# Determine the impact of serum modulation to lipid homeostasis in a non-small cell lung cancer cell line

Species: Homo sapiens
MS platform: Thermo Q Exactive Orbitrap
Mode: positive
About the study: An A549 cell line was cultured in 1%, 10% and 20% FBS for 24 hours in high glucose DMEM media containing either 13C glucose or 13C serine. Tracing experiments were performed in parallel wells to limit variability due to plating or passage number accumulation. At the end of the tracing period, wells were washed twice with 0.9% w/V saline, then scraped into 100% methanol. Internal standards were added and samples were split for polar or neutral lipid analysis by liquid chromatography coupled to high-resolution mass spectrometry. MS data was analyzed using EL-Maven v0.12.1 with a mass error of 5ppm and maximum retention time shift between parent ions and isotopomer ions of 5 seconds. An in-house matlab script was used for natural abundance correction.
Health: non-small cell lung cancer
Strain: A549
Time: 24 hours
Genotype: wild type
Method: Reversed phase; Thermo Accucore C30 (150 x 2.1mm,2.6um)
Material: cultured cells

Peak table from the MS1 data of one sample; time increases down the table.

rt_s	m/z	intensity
134	519.241	6.2e5
134	355.172	6.0e5
134	645.272	6.0e5
134	316.175	5.9e5
134	330.191	5.4e5
134	311.089	5.3e5
134	413.120	5.2e5
134	439.230	5.2e5
134	360.201	5.1e5
134	292.175	4.9e5
134	343.172	4.8e5
134	283.115	4.8e5
134	276.180	4.8e5
134	271.114	4.6e5
134	455.225	4.5e5
134	390.212	4.4e5
134	217.104	4.3e5
134	300.180	4.3e5
134	281.135	4.3e5
134	353.193	4.2e5
134	220.118	4.2e5
134	334.222	4.2e5
134	329.156	3.9e5
134	387.235	3.9e5
134	420.222	3.8e5
134	260.149	3.6e5
134	316.211	3.4e5
134	343.209	3.4e5
134	430.243	3.2e5
134	376.196	3.1e5
134	386.217	3.0e5
134	364.196	2.8e5
134	535.215	2.8e5
134	322.186	2.7e5
134	402.212	2.5e5
134	251.125	2.3e5
134	408.222	2.3e5
134	276.144	2.3e5
134	439.193	2.2e5
134	379.209	2.1e5
